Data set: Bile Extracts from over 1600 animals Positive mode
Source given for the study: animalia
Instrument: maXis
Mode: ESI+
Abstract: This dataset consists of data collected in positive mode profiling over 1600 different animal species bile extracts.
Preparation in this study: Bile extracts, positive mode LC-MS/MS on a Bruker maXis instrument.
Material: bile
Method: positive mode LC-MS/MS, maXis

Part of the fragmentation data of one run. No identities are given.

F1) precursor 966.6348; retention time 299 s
ProductMz | RA
:-: | :-:
126.024 | 4
201.163 | 2
236.055 | 4
253.198 | 2
264.088 | 3
283.234 | 2
323.279 | 2
379.300 | 3
397.289 | 2
504.313 | 24
505.320 | 8
522.166 | 2
522.324 | 100
523.328 | 37
524.328 | 14
525.330 | 2
540.259 | 2
540.337 | 16
541.336 | 6
542.339 | 4
558.322 | 4
558.365 | 3

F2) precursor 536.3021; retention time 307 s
ProductMz | RA
:-: | :-:
95.084 | 7
104.104 | 14
126.022 | 33
133.099 | 11
157.101 | 10
159.113 | 11
161.131 | 10
173.095 | 16
173.134 | 7
175.147 | 8
183.116 | 7
184.073 | 100
187.149 | 7
201.157 | 8
213.126 | 10
241.195 | 9
248.085 | 7
267.175 | 11
269.181 | 11
297.214 | 14
337.248 | 7
365.283 | 12
367.299 | 15
375.257 | 8
393.278 | 17
411.286 | 30
518.291 | 14
536.306 | 9

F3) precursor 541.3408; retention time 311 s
ProductMz | RA
:-: | :-:
109.101 | 47
126.022 | 69
131.085 | 41
135.116 | 38
147.117 | 36
147.991 | 55
148.008 | 50
159.118 | 32
171.117 | 52
175.145 | 36
184.069 | 100
189.166 | 38
199.143 | 29
215.184 | 49
250.106 | 34
254.200 | 30
284.234 | 30
323.278 | 54
351.320 | 31
379.296 | 43
427.317 | 77
461.263 | 34
504.303 | 38
505.229 | 31
506.312 | 33
522.292 | 46
522.325 | 40
523.247 | 61

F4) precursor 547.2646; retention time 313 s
ProductMz | RA
:-: | :-:
126.020 | 5
142.938 | 100
144.932 | 5
148.006 | 7
160.944 | 4
175.136 | 6
187.151 | 4
199.145 | 3
201.167 | 5
202.166 | 3
215.182 | 4
241.183 | 5
253.198 | 3
282.232 | 4
293.220 | 4
319.263 | 5
351.299 | 5
377.288 | 4
427.306 | 14
428.321 | 5
445.324 | 3
447.328 | 3
493.990 | 4
541.260 | 3
544.247 | 4
544.299 | 4
545.196 | 4
545.307 | 4

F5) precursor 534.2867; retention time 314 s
ProductMz | RA
:-: | :-:
104.101 | 12
126.022 | 30
139.077 | 17
157.101 | 17
159.110 | 14
161.093 | 19
171.115 | 19
173.130 | 12
175.109 | 17
175.139 | 13
184.070 | 100
187.149 | 16
189.124 | 11
199.147 | 27
227.147 | 12
236.060 | 41
239.185 | 12
248.101 | 10
269.192 | 15
297.213 | 9
335.237 | 29
340.156 | 12
353.248 | 18
391.260 | 12
409.270 | 27
411.294 | 11
433.269 | 12
517.291 | 13

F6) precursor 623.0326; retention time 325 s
ProductMz | RA
:-: | :-:
269.936 | 6
287.945 | 5
289.940 | 8
290.931 | 5
291.939 | 6
329.958 | 4
331.954 | 12
333.950 | 4
351.960 | 9
353.955 | 5
371.967 | 4
373.964 | 4
393.970 | 24
395.968 | 6
413.977 | 13
415.968 | 15
455.989 | 22
457.984 | 9
475.995 | 24
477.989 | 47
478.989 | 7
540.006 | 100
541.009 | 12
558.017 | 31
559.025 | 5
623.034 | 98

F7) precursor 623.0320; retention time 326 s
ProductMz | RA
:-: | :-:
245.938 | 4
289.946 | 6
290.924 | 4
291.942 | 4
311.947 | 4
329.959 | 4
331.953 | 14
333.950 | 5
351.961 | 10
352.944 | 3
353.959 | 4
373.962 | 5
391.979 | 4
393.971 | 25
395.969 | 5
411.985 | 4
413.974 | 12
415.970 | 16
455.987 | 20
457.984 | 7
475.992 | 23
477.989 | 38
478.984 | 5
540.005 | 100
541.010 | 13
558.017 | 27
559.009 | 4
623.031 | 89

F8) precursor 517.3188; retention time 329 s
ProductMz | RA
:-: | :-:
109.100 | 9
121.099 | 10
145.100 | 14
147.113 | 11
149.132 | 15
159.121 | 8
161.134 | 10
173.140 | 9
184.073 | 40
187.149 | 10
199.145 | 17
213.163 | 25
215.175 | 12
227.180 | 15
241.051 | 9
241.191 | 14
253.194 | 15
254.198 | 16
255.205 | 19
283.236 | 10
355.194 | 14
365.316 | 67
366.318 | 17
383.328 | 42
384.333 | 13
463.283 | 100
464.288 | 29
465.288 | 16

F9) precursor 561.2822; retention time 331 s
ProductMz | RA
:-: | :-:
121.104 | 3
126.020 | 9
135.119 | 4
142.937 | 100
148.004 | 8
160.118 | 3
163.144 | 3
166.944 | 3
184.071 | 12
190.162 | 3
203.183 | 4
211.147 | 3
215.184 | 4
242.211 | 3
255.217 | 6
283.240 | 3
341.284 | 4
365.313 | 7
379.250 | 3
379.299 | 4
383.333 | 6
441.331 | 21
442.338 | 4
505.307 | 3
506.307 | 4
522.333 | 4
528.325 | 4
561.287 | 23

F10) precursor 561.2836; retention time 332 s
ProductMz | RA
:-: | :-:
104.104 | 5
126.023 | 13
142.938 | 100
144.934 | 10
147.115 | 12
147.999 | 13
161.134 | 8
184.074 | 10
201.164 | 10
213.170 | 12
216.187 | 4
227.178 | 8
229.201 | 5
253.199 | 8
323.261 | 5
397.299 | 9
418.203 | 6
441.325 | 17
442.332 | 11
504.319 | 6
506.231 | 5
506.323 | 11
507.325 | 7
523.324 | 6
526.308 | 4
528.272 | 8
528.310 | 11
561.276 | 18

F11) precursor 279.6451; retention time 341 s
ProductMz | RA
:-: | :-:
95.085 | 11
96.088 | 6
104.103 | 10
124.967 | 5
124.996 | 29
131.001 | 8
149.012 | 8
167.015 | 10
167.108 | 6
168.011 | 5
181.027 | 29
184.073 | 100
185.074 | 7
190.970 | 5
198.964 | 7
210.090 | 5
216.980 | 23
217.069 | 5
219.059 | 6
219.175 | 6
221.083 | 6
228.974 | 5
240.046 | 5
240.099 | 51
241.102 | 6
246.985 | 7
255.008 | 9
255.097 | 6

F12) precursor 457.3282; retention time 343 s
ProductMz | RA
:-: | :-:
149.017 | 5
184.032 | 5
184.070 | 10
189.004 | 3
225.090 | 4
245.199 | 3
269.081 | 3
314.288 | 4
341.185 | 4
457.325 | 100

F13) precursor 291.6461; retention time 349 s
ProductMz | RA
:-: | :-:
95.047 | 7
104.105 | 24
105.077 | 6
112.990 | 6
124.998 | 10
133.097 | 6
149.014 | 11
151.108 | 48
162.943 | 8
167.026 | 19
180.957 | 6
181.023 | 7
184.035 | 6
184.073 | 100
185.075 | 12
190.961 | 24
192.910 | 6
192.953 | 12
198.965 | 6
216.978 | 22
219.053 | 6
223.132 | 7
228.981 | 16
240.100 | 35
244.024 | 12
246.988 | 9
258.040 | 8
273.001 | 6

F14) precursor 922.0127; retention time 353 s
ProductMz | RA
:-: | :-:
104.108 | 24
105.107 | 3
184.074 | 34
185.077 | 5
459.236 | 17
496.330 | 15
518.322 | 24
519.327 | 10
520.317 | 6
572.215 | 3
677.971 | 5
860.536 | 3
922.012 | 100

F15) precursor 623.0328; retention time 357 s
ProductMz | RA
:-: | :-:
125.991 | 6
184.070 | 4
204.970 | 4
269.937 | 6
289.940 | 8
290.924 | 4
291.932 | 5
331.950 | 13
333.948 | 4
351.962 | 7
352.947 | 5
353.957 | 5
373.961 | 7
393.969 | 25
395.965 | 5
411.988 | 5
413.976 | 15
415.972 | 18
455.989 | 19
457.984 | 7
475.993 | 25
477.988 | 42
478.985 | 5
540.008 | 100
541.010 | 11
558.017 | 29
559.016 | 4
623.032 | 72

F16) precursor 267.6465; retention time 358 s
ProductMz | RA
:-: | :-:
98.984 | 89
102.932 | 5
105.113 | 5
112.975 | 7
112.989 | 11
113.097 | 5
124.991 | 8
130.994 | 9
149.011 | 18
163.014 | 10
167.022 | 8
172.036 | 5
180.955 | 6
184.011 | 5
184.074 | 100
190.966 | 25
198.972 | 6
203.169 | 5
208.101 | 11
210.969 | 13
216.973 | 45
217.978 | 8
228.977 | 36
230.966 | 5
234.985 | 5
241.093 | 5
246.980 | 8
258.031 | 7

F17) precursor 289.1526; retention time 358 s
ProductMz | RA
:-: | :-:
104.103 | 28
109.101 | 7
124.993 | 18
131.002 | 22
136.929 | 8
149.006 | 14
167.021 | 25
180.962 | 9
181.015 | 9
184.073 | 100
185.084 | 6
188.928 | 7
190.962 | 16
192.146 | 7
192.956 | 7
205.942 | 7
210.966 | 7
214.942 | 16
215.939 | 8
216.970 | 26
218.869 | 7
228.977 | 40
240.097 | 12
244.024 | 6
246.995 | 14
256.004 | 30
262.040 | 9
274.010 | 9

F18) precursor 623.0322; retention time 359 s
ProductMz | RA
:-: | :-:
184.072 | 8
245.935 | 4
269.935 | 7
289.946 | 8
290.927 | 4
291.941 | 5
329.955 | 5
331.952 | 14
333.944 | 5
349.966 | 5
351.960 | 8
352.949 | 4
353.958 | 8
373.952 | 5
391.972 | 5
393.974 | 23
413.973 | 18
414.968 | 5
415.977 | 14
455.985 | 23
457.989 | 7
475.992 | 21
477.990 | 40
540.006 | 100
541.015 | 9
558.019 | 36
559.025 | 5
623.034 | 98

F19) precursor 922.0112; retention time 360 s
ProductMz | RA
:-: | :-:
104.110 | 6
146.973 | 3
184.072 | 17
185.070 | 5
186.077 | 4
223.089 | 3
260.122 | 3
265.226 | 3
292.063 | 5
292.093 | 6
343.965 | 3
459.231 | 3
485.257 | 3
518.311 | 5
519.287 | 3
519.340 | 4
529.149 | 3
529.202 | 12
530.220 | 5
544.349 | 6
568.299 | 5
596.271 | 3
641.071 | 4
789.985 | 4
790.038 | 5
861.604 | 3
922.015 | 100

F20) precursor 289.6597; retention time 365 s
ProductMz | RA
:-: | :-:
104.102 | 17
122.108 | 8
125.000 | 9
135.115 | 9
136.928 | 6
148.991 | 7
164.982 | 15
181.029 | 16
184.075 | 52
188.921 | 7
190.967 | 7
192.949 | 7
206.932 | 8
214.901 | 7
214.937 | 27
224.944 | 8
233.090 | 7
237.993 | 9
240.101 | 71
240.957 | 10
241.108 | 12
252.952 | 22
256.002 | 100
257.084 | 7
270.962 | 33
271.971 | 9
273.955 | 10
274.007 | 33

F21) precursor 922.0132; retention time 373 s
ProductMz | RA
:-: | :-:
104.101 | 5
184.040 | 5
184.072 | 31
185.078 | 4
339.189 | 3
562.277 | 3
570.380 | 3
573.336 | 3
677.987 | 4
771.008 | 3
789.965 | 4
922.013 | 100

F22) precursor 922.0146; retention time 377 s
ProductMz | RA
:-: | :-:
104.113 | 5
123.119 | 4
124.933 | 3
184.071 | 35
185.081 | 5
250.971 | 4
255.215 | 4
301.132 | 6
302.143 | 4
342.310 | 4
455.023 | 3
478.341 | 3
494.224 | 3
518.326 | 4
544.335 | 5
789.974 | 3
922.009 | 100

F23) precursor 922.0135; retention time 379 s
ProductMz | RA
:-: | :-:
142.945 | 3
184.071 | 46
185.070 | 3
299.194 | 3
487.276 | 3
498.219 | 3
518.324 | 4
546.327 | 6
546.353 | 6
547.363 | 3
565.972 | 4
599.166 | 3
922.013 | 100

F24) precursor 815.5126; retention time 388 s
ProductMz | RA
:-: | :-:
184.072 | 4
248.208 | 1
291.230 | 1
487.281 | 1
546.353 | 1
815.513 | 100

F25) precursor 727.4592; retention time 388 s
ProductMz | RA
:-: | :-:
184.073 | 1
727.460 | 100

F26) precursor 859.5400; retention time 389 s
ProductMz | RA
:-: | :-:
104.110 | 1
119.053 | 1
121.071 | 1
134.087 | 1
158.944 | 1
174.067 | 1
177.113 | 1
178.120 | 1
184.047 | 2
184.074 | 6
185.075 | 1
207.062 | 1
247.206 | 1
291.227 | 2
292.233 | 1
341.216 | 1
460.810 | 1
487.237 | 1
487.274 | 2
488.276 | 1
546.360 | 3
553.224 | 1
575.317 | 1
668.336 | 1
675.905 | 1
727.438 | 1
806.435 | 1
859.540 | 100

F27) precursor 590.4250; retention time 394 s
ProductMz | RA
:-: | :-:
121.064 | 40
122.066 | 6
131.070 | 10
133.054 | 5
133.086 | 61
135.082 | 5
135.105 | 6
147.078 | 20
149.093 | 17
163.109 | 8
165.092 | 38
173.098 | 7
175.106 | 6
177.111 | 19
184.072 | 33
191.116 | 7
193.125 | 10
209.116 | 25
247.205 | 100
248.179 | 6
248.212 | 38
271.151 | 6
291.232 | 61
292.236 | 21
335.265 | 7
448.254 | 8
573.407 | 8
590.425 | 9

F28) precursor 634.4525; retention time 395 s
ProductMz | RA
:-: | :-:
121.062 | 3
124.998 | 4
133.086 | 3
165.085 | 4
177.112 | 2
184.073 | 100
209.119 | 2
247.207 | 13
291.228 | 11

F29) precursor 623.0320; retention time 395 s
ProductMz | RA
:-: | :-:
184.072 | 11
204.971 | 4
248.983 | 4
269.940 | 5
289.943 | 7
290.923 | 4
331.954 | 14
333.956 | 4
351.955 | 8
353.952 | 5
373.961 | 4
391.954 | 4
393.912 | 4
393.973 | 24
394.971 | 4
395.965 | 6
413.975 | 18
415.970 | 11
416.959 | 4
455.987 | 24
457.982 | 10
475.989 | 19
477.892 | 4
477.986 | 36
540.005 | 100
541.013 | 13
558.017 | 34
623.030 | 84

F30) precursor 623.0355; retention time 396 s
ProductMz | RA
:-: | :-:
125.990 | 6
184.072 | 8
204.973 | 7
269.940 | 5
287.942 | 5
289.945 | 8
291.936 | 6
311.950 | 6
331.951 | 11
349.961 | 5
351.962 | 9
353.955 | 6
354.946 | 5
373.962 | 6
393.972 | 27
413.980 | 19
414.958 | 5
415.973 | 14
455.990 | 17
457.985 | 5
475.991 | 20
477.988 | 37
478.979 | 5
540.007 | 100
541.006 | 12
558.019 | 34
559.014 | 5
623.033 | 99

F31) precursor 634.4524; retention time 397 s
ProductMz | RA
:-: | :-:
98.984 | 3
121.057 | 9
125.001 | 5
133.083 | 22
135.007 | 3
135.080 | 5
147.082 | 8
149.097 | 8
163.100 | 4
165.082 | 4
177.112 | 3
184.009 | 3
184.073 | 100
207.128 | 3
209.116 | 6
221.150 | 4
226.953 | 3
247.197 | 21
248.211 | 3
273.217 | 4
291.229 | 23
292.227 | 8
333.211 | 3
335.276 | 3
376.056 | 3
384.793 | 3
491.314 | 3
578.317 | 3

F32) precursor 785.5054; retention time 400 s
ProductMz | RA
:-: | :-:
146.974 | 4
184.073 | 100
185.073 | 8
486.228 | 2
486.263 | 5
487.247 | 3
727.475 | 2
785.502 | 94

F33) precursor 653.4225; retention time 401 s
ProductMz | RA
:-: | :-:
120.961 | 1
171.059 | 1
184.073 | 11
184.107 | 1
186.082 | 1
232.089 | 1
240.145 | 1
246.108 | 1
288.147 | 1
305.122 | 1
341.316 | 1
391.994 | 1
399.291 | 1
621.988 | 1
622.042 | 1
653.423 | 100

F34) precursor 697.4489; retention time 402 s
ProductMz | RA
:-: | :-:
95.088 | 1
126.019 | 1
144.076 | 1
184.072 | 11
232.090 | 1
238.125 | 1
256.780 | 1
287.147 | 1
353.028 | 1
424.213 | 1
622.052 | 1
697.449 | 100

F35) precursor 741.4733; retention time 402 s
ProductMz | RA
:-: | :-:
104.107 | 1
126.029 | 1
135.010 | 1
139.114 | 1
142.941 | 1
184.033 | 1
184.074 | 16
255.212 | 1
296.177 | 1
310.118 | 1
478.328 | 1
487.290 | 1
489.282 | 1
490.182 | 1
559.368 | 1
675.386 | 1
679.363 | 1
741.473 | 100

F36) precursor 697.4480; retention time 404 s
ProductMz | RA
:-: | :-:
146.980 | 2
184.072 | 20
185.075 | 2
243.125 | 2
272.877 | 1
293.074 | 1
331.214 | 1
463.238 | 1
525.257 | 1
561.276 | 1
597.359 | 1
694.387 | 1
697.449 | 100

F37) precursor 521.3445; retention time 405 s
ProductMz | RA
:-: | :-:
104.107 | 7
124.997 | 4
127.040 | 1
155.069 | 2
184.072 | 57
185.072 | 1
199.094 | 1
258.109 | 1
309.206 | 2
341.305 | 2
421.222 | 2
506.357 | 1
521.343 | 100

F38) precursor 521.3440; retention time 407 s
ProductMz | RA
:-: | :-:
104.107 | 13
124.997 | 7
147.994 | 2
171.061 | 2
184.016 | 3
184.073 | 100
185.077 | 4
258.103 | 2
459.248 | 4
506.351 | 3
521.343 | 100

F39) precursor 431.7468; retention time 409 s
ProductMz | RA
:-: | :-:
121.102 | 15
123.119 | 9
133.101 | 13
136.062 | 10
163.016 | 13
171.031 | 9
184.038 | 11
184.073 | 100
227.032 | 10
233.032 | 10
240.099 | 16
245.046 | 34
262.238 | 10
263.044 | 14
263.067 | 11
271.069 | 9
273.061 | 11
274.008 | 14
286.083 | 13
293.135 | 12
326.146 | 9
347.146 | 10
349.150 | 14
367.163 | 21
385.164 | 16
419.232 | 12
429.380 | 24

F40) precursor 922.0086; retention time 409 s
ProductMz | RA
:-: | :-:
119.089 | 4
135.019 | 5
184.027 | 6
184.070 | 40
188.063 | 5
200.958 | 4
301.109 | 4
301.139 | 16
303.149 | 4
464.284 | 4
678.000 | 6
922.017 | 100

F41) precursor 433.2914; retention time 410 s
ProductMz | RA
:-: | :-:
124.998 | 4
139.069 | 3
160.970 | 3
163.025 | 3
164.028 | 3
180.992 | 3
181.023 | 6
184.074 | 38
195.060 | 3
214.947 | 3
227.040 | 4
236.967 | 4
243.058 | 3
245.047 | 4
261.044 | 4
263.061 | 3
267.066 | 3
293.051 | 3
293.144 | 7
305.135 | 4
307.048 | 3
313.189 | 3
350.149 | 4
353.033 | 3
433.292 | 100

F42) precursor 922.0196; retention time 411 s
ProductMz | RA
:-: | :-:
184.038 | 6
184.073 | 65
185.072 | 10
301.147 | 19
302.143 | 5
348.952 | 4
540.313 | 5
547.367 | 4
565.987 | 4
789.901 | 4
789.996 | 8
797.429 | 5
922.011 | 100

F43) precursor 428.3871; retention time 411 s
ProductMz | RA
:-: | :-:
109.059 | 2
126.091 | 5
133.099 | 3
135.006 | 3
140.103 | 8
147.120 | 2
152.104 | 7
184.072 | 20
207.066 | 3
211.094 | 3
228.881 | 2
240.003 | 2
263.056 | 2
265.268 | 2
301.144 | 2
333.191 | 2
355.140 | 2
365.213 | 2
366.199 | 2
426.195 | 6
426.225 | 7
426.372 | 3
428.386 | 100

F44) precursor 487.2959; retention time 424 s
ProductMz | RA
:-: | :-:
137.043 | 17
158.961 | 6
184.072 | 64
185.085 | 4
209.130 | 4
263.046 | 88
264.041 | 14
265.027 | 6
276.062 | 5
312.859 | 5
319.109 | 94
320.058 | 5
320.111 | 20
374.229 | 4
375.169 | 100
376.114 | 10
376.169 | 17
377.179 | 4
431.238 | 8
432.239 | 5
445.247 | 5

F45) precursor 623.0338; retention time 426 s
ProductMz | RA
:-: | :-:
184.068 | 9
204.976 | 6
248.981 | 5
269.935 | 5
287.942 | 5
289.948 | 9
290.927 | 9
331.951 | 14
351.964 | 9
353.964 | 5
354.939 | 5
373.963 | 8
391.984 | 5
393.970 | 23
395.973 | 5
413.978 | 12
415.974 | 17
416.963 | 6
455.983 | 19
457.985 | 6
475.993 | 20
477.987 | 47
478.977 | 5
540.005 | 100
541.013 | 12
558.016 | 35
559.012 | 6
623.032 | 84

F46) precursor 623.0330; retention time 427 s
ProductMz | RA
:-: | :-:
125.990 | 5
208.965 | 4
287.948 | 5
289.946 | 6
290.929 | 5
331.944 | 10
333.944 | 4
349.967 | 4
351.954 | 7
352.942 | 5
373.963 | 5
391.971 | 4
393.973 | 20
395.969 | 7
411.984 | 6
413.976 | 17
415.967 | 16
416.969 | 6
455.988 | 15
457.978 | 4
475.992 | 22
477.985 | 39
494.000 | 5
540.004 | 100
541.010 | 11
558.019 | 29
559.018 | 5
623.032 | 81

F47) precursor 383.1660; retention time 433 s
ProductMz | RA
:-: | :-:
96.083 | 81
107.083 | 30
108.081 | 100
119.065 | 44
119.093 | 21
122.096 | 45
146.975 | 33
147.113 | 49
150.974 | 32
154.988 | 20
161.003 | 25
161.096 | 23
163.147 | 20
175.149 | 24
178.983 | 51
179.979 | 22
183.978 | 47
184.986 | 21
189.010 | 24
192.965 | 22
213.020 | 30
225.016 | 21
227.046 | 26
229.182 | 21
265.016 | 20
314.054 | 19
365.282 | 25
381.332 | 29

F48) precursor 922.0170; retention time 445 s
ProductMz | RA
:-: | :-:
146.970 | 4
184.072 | 40
185.077 | 5
217.932 | 5
226.955 | 6
241.071 | 7
287.990 | 5
301.133 | 14
302.130 | 7
382.040 | 5
464.177 | 4
486.244 | 4
807.179 | 5
810.925 | 5
865.495 | 5
879.204 | 4
922.013 | 100

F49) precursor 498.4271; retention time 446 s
ProductMz | RA
:-: | :-:
104.105 | 9
105.058 | 2
125.000 | 3
164.141 | 3
165.144 | 4
176.143 | 4
184.035 | 3
184.073 | 43
185.072 | 6
203.183 | 2
210.151 | 12
222.149 | 21
223.158 | 3
236.122 | 3
256.074 | 2
277.151 | 2
313.274 | 2
332.821 | 2
363.248 | 2
435.232 | 2
452.417 | 5
478.306 | 2
496.350 | 3
498.430 | 100

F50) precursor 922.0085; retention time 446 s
ProductMz | RA
:-: | :-:
184.072 | 39
301.108 | 6
301.138 | 8
302.149 | 6
325.190 | 5
353.235 | 4
464.873 | 4
603.682 | 5
753.584 | 4
789.919 | 4
918.517 | 4
919.481 | 5
922.012 | 100

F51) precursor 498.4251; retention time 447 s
ProductMz | RA
:-: | :-:
104.107 | 5
121.103 | 3
150.125 | 4
176.142 | 3
184.015 | 4
184.072 | 64
185.077 | 7
189.112 | 3
190.130 | 3
196.137 | 5
210.152 | 8
222.144 | 10
261.160 | 3
345.194 | 3
453.437 | 5
496.341 | 4
498.429 | 100
